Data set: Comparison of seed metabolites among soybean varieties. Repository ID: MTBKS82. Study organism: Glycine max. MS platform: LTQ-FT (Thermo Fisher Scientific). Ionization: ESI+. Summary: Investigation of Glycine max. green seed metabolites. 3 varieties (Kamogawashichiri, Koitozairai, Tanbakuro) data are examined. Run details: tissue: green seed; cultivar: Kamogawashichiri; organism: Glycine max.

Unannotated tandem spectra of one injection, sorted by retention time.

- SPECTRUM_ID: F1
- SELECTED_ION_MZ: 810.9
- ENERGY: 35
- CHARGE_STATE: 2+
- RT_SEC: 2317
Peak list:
	736.7,100
	680.1,72
	1164.6,21
	722.7,19
	737.6,17
	788.1,16
	666.1,15
	681.1,13
	1165.6,12
	1065.6,10
	793.2,9
	727.7,8
	1221.6,8
	1222.6,7
	723.5,7
	1066.7,6
	1166.6,5
	789.4,5
	667.2,5
	794.1,4

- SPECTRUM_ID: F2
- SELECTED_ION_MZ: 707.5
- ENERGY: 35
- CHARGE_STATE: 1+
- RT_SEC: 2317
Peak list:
	595.5,100
	596.5,22

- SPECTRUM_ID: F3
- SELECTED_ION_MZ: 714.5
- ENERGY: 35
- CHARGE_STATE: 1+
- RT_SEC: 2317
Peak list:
	573.5,100
	696.4,82
	574.6,34
	534.4,13
	601.5,10
	600.5,9
	695.7,7
	572.8,5

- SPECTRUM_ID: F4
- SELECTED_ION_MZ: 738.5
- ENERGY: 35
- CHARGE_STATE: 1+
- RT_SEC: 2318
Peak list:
	597.5,100
	598.5,30

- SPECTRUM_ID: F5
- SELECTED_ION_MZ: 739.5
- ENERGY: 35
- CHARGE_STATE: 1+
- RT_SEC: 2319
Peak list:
	597.5,100
	598.5,43
	599.6,7

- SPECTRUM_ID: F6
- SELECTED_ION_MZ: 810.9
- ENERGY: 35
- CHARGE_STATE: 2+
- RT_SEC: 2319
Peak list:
	736.6,100
	680.1,54
	1164.6,19
	666.1,19
	737.6,17
	788.0,16
	681.1,16
	1165.6,13
	723.2,11
	722.4,9
	1221.6,9
	1065.6,8
	793.5,7
	667.0,6
	1222.7,5
	1066.5,4

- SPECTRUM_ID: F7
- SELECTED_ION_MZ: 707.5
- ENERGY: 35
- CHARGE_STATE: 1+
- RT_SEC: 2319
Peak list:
	595.5,100
	596.5,20

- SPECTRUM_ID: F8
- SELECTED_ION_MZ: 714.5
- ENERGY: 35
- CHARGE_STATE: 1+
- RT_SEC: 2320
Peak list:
	573.5,100
	696.4,73
	574.5,36
	534.6,14
	695.8,11
	601.4,11
	600.5,8
	602.6,5

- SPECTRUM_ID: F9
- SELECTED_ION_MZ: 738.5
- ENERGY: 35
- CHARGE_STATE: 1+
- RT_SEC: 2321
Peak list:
	597.5,100
	598.5,33

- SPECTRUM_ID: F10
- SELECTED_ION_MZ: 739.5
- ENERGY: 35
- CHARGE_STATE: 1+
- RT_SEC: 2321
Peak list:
	597.5,100
	598.5,36
	599.5,6

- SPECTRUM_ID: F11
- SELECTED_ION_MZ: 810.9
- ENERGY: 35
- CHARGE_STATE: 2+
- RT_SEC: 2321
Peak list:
	736.6,100
	680.1,64
	737.5,27
	1164.5,20
	722.6,16
	788.0,16
	666.1,12
	1165.5,12
	1065.6,10
	1221.7,9
	681.0,8
	727.7,8
	793.1,7
	794.1,7
	681.6,5
	1066.7,5
	1222.6,5
	994.5,4
	789.2,4

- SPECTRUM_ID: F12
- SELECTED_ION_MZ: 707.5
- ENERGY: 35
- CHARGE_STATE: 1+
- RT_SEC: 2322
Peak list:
	595.5,100
	596.5,22
	317.3,4

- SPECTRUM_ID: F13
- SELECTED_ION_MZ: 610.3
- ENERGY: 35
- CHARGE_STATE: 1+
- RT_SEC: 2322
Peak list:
	448.3,100
	397.3,91
	449.3,25
	577.4,24
	398.3,21
	195.1,16
	436.3,15
	365.2,13
	368.4,11
	396.4,10
	236.3,9
	578.4,7
	366.4,6
	450.2,5
	395.3,4

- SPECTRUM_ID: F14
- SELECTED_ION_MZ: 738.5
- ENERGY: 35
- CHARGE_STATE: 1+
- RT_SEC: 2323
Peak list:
	597.5,100
	598.5,29

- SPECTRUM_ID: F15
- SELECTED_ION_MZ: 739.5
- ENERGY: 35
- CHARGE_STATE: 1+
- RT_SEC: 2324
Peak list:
	597.5,100
	598.5,39
	599.5,7

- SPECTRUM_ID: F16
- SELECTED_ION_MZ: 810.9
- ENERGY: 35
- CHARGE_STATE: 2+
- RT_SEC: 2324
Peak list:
	736.6,100
	680.1,59
	1164.7,19
	737.6,17
	666.2,17
	722.7,15
	1165.7,13
	788.7,12
	681.2,9
	788.0,9
	1221.6,8
	1065.6,7
	793.6,6
	1222.6,5
	727.7,5
	994.4,5
	667.2,5
	1066.6,4

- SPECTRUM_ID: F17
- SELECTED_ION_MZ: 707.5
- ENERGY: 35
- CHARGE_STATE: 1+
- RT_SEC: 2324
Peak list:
	595.5,100
	596.5,16
	317.4,5

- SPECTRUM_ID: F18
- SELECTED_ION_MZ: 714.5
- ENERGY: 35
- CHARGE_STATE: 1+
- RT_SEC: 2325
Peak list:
	573.5,100
	696.4,76
	574.5,36
	534.4,16
	601.6,9
	600.5,7
	695.7,6

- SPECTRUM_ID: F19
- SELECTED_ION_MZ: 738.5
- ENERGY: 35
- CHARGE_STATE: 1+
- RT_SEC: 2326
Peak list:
	597.5,100
	598.5,34

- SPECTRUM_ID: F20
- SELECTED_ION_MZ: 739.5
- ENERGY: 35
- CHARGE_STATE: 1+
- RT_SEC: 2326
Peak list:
	597.5,100
	598.5,42
	599.6,6

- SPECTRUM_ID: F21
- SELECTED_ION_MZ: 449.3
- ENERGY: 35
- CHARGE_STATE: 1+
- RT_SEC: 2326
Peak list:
	337.3,100
	431.1,29
	169.1,7
	263.3,6
	245.2,5

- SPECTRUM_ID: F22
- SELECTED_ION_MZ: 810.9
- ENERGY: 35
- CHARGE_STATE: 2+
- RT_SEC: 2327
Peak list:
	737.1,100
	736.4,98
	679.8,69
	680.5,54
	1164.6,36
	788.2,30
	722.6,24
	1165.6,19
	665.8,17
	1065.6,17
	1221.6,15
	793.6,14
	666.6,14
	727.7,12
	994.5,11
	1222.6,10
	738.1,9
	789.2,7
	1166.7,7
	1066.5,7
	681.5,7
	792.7,6

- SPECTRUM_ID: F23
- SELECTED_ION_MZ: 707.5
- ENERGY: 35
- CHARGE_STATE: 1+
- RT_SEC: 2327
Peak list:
	595.5,100
	596.6,17
	317.5,5

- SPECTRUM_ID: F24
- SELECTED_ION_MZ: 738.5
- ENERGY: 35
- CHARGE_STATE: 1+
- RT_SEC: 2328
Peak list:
	597.5,100
	598.5,40

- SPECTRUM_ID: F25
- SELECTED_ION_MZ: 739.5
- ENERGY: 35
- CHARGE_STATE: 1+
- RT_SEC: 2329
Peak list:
	597.5,100
	598.5,41
	599.5,7

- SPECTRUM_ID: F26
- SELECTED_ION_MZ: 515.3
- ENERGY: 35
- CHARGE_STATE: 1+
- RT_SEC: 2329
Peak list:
	353.4,100
	497.2,100
	479.4,25
	437.5,21
	371.2,20
	335.3,17
	461.3,14
	419.4,12
	443.1,10
	261.4,8
	405.4,7

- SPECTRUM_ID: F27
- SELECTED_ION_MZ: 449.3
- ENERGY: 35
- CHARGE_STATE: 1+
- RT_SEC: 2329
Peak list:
	337.4,100
	431.2,32
	169.1,6
	263.4,5
	245.4,4

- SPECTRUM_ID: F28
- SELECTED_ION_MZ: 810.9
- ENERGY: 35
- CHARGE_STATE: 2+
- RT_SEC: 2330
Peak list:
	736.6,100
	680.1,67
	737.6,20
	1164.6,20
	722.6,18
	788.2,17
	666.1,16
	1165.7,12
	680.9,12
	1222.5,10
	1065.6,9
	1221.6,7
	789.1,6
	727.6,6
	1066.5,6
	793.5,4
	723.7,4
	456.4,4
	792.8,4

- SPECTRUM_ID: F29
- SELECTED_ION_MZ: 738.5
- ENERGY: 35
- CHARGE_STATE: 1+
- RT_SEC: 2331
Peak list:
	597.5,100
	598.5,35

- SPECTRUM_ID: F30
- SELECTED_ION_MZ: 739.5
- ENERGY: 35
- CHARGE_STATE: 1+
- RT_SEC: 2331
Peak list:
	597.5,100
	598.5,40
	599.5,6

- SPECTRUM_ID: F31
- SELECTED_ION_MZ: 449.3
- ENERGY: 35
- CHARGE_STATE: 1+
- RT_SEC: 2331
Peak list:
	337.4,100
	431.3,25
	169.1,7
	245.3,5
	430.7,5
	263.3,4

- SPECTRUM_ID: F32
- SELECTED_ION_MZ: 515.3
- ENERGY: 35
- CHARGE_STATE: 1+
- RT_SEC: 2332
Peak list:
	497.4,100
	353.3,92
	419.3,24
	243.3,20
	479.2,19
	437.3,15
	371.2,14
	461.4,13
	261.3,13
	335.3,12
	443.3,9
	478.3,9
	405.4,8
	425.4,4

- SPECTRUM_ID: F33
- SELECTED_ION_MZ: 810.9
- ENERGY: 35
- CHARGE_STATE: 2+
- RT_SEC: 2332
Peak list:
	736.7,100
	679.8,34
	680.6,33
	1164.6,22
	737.6,20
	722.7,16
	788.2,15
	666.5,14
	1165.6,12
	665.8,10
	1065.6,9
	1221.6,8
	793.2,8
	728.1,7
	1222.6,6
	994.5,6
	1066.6,5

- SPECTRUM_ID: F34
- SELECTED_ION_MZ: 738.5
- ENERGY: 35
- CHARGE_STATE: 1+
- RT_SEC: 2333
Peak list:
	597.5,100
	598.5,33

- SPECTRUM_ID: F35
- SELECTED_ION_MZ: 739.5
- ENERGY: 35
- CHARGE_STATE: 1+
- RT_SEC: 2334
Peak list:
	597.5,100
	598.5,40
	599.6,6

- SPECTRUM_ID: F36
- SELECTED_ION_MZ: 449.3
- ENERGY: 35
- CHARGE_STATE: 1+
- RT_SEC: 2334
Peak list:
	337.3,100
	431.1,32
	169.0,7
	245.4,5
	263.2,5

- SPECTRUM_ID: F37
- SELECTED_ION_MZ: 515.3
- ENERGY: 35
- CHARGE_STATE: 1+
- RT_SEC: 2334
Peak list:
	497.4,100
	353.4,58
	479.3,23
	437.3,18
	443.5,11
	461.4,11
	496.1,11
	371.4,10
	243.1,9
	419.4,9
	395.4,8
	261.3,7
	498.3,7
	435.5,6
	460.1,6
	381.4,6
	481.4,6
	466.2,4
	175.1,4
	354.2,4

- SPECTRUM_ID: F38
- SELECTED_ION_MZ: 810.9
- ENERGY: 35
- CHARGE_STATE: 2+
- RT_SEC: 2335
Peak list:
	736.7,100
	680.1,68
	1164.6,22
	737.6,22
	788.2,21
	681.1,14
	722.7,13
	1065.5,12
	666.6,12
	1165.6,12
	1221.7,10
	665.9,10
	1222.8,8
	793.7,8
	727.7,8
	1066.6,6
	994.6,4
	308.2,4

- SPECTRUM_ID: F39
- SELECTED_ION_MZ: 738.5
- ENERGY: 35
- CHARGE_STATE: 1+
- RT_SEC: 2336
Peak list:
	597.5,100
	598.6,33

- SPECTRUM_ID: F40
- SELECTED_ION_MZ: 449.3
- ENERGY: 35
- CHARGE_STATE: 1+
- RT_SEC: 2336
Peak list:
	337.4,100
	431.1,29
	169.1,7
	263.2,5
	245.4,5

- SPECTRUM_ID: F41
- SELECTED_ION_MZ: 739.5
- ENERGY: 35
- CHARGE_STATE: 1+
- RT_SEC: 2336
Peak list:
	597.5,100
	598.5,43
	599.5,5

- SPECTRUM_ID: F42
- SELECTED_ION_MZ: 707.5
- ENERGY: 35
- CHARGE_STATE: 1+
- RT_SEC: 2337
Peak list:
	595.5,100
	596.6,28
	317.4,4

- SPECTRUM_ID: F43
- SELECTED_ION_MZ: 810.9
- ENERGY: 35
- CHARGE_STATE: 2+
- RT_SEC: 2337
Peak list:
	736.7,100
	679.8,43
	680.6,30
	788.2,25
	1164.6,21
	666.1,19
	737.6,19
	722.5,15
	1165.6,12
	1065.6,10
	1221.6,10
	727.8,9
	1222.6,8
	793.2,8
	1066.5,7
	794.1,6
	994.5,6
	723.3,5
	1166.6,4
	671.9,4

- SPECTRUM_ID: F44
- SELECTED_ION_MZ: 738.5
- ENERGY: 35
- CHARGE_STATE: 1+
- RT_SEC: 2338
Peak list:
	597.5,100
	598.5,34

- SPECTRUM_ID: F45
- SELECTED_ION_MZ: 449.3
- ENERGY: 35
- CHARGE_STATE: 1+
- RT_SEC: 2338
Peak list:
	337.4,100
	431.1,32
	169.0,7
	263.3,5
	245.2,4

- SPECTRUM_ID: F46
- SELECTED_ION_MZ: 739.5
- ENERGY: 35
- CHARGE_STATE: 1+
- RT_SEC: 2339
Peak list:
	597.5,100
	598.5,39
	599.5,4

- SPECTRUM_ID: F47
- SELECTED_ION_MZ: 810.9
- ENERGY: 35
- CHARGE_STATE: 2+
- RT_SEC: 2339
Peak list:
	737.1,100
	736.4,100
	680.1,98
	1164.6,28
	1165.6,24
	722.7,24
	681.1,21
	788.7,21
	788.0,21
	665.8,18
	666.6,17
	1221.6,13
	1065.5,12
	1222.6,12
	793.2,11
	727.7,9
	1066.6,9
	994.5,8
	794.1,8
	738.0,7
	308.3,7
	723.6,6

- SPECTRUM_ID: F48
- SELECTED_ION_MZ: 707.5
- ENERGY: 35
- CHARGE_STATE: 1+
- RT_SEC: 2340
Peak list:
	595.5,100
	596.5,22

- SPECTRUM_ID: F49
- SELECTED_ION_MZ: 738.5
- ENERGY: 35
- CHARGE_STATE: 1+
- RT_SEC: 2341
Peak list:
	597.6,100
	598.5,29

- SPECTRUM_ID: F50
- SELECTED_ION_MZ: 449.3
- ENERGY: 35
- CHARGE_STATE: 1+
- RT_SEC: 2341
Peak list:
	337.3,100
	431.1,29
	169.1,8
	263.3,6
	245.3,4

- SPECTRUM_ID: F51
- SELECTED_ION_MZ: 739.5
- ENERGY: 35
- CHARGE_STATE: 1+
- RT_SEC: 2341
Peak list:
	597.5,100
	598.5,37
	599.5,9

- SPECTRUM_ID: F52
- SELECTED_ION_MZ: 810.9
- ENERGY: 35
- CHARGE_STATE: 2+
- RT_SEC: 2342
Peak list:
	736.6,100
	680.1,50
	737.5,19
	1164.6,18
	788.2,16
	666.1,14
	681.0,13
	722.7,11
	1165.6,11
	1221.5,8
	1065.5,7
	1222.6,6
	994.5,6
	793.3,6
	727.8,5
	794.0,4
	789.0,4

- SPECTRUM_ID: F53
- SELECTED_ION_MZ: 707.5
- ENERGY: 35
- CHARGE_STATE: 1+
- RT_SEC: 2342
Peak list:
	595.4,100
	596.5,23
	317.4,4

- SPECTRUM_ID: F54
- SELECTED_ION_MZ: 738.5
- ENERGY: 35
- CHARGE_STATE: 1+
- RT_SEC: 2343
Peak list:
	597.5,100
	598.6,35

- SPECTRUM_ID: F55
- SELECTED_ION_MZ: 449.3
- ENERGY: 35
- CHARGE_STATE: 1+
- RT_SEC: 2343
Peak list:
	337.3,100
	431.1,32
	169.0,9
	245.3,6
	263.3,5

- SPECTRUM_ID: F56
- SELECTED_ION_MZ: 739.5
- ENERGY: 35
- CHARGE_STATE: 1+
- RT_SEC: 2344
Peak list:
	597.5,100
	598.5,38
	599.6,6

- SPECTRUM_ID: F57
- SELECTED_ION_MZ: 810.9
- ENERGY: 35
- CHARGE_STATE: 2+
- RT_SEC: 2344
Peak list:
	736.6,100
	680.1,56
	788.1,21
	737.6,21
	666.2,17
	722.5,14
	1164.6,13
	1221.6,13
	681.0,12
	1065.6,10
	1165.6,9
	1222.6,6
	793.2,6
	727.6,6
	1166.6,5
	723.7,5
	794.0,5

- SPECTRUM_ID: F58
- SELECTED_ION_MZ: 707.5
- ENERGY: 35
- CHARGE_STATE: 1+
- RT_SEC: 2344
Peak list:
	595.5,100
	596.5,21

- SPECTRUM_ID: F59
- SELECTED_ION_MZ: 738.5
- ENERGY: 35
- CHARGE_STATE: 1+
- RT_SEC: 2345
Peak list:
	597.5,100
	598.5,32

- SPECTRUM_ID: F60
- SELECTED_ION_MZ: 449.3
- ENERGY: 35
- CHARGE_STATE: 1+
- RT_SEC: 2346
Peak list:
	337.3,100
	431.2,31
	169.1,7
	245.3,5
	263.3,4
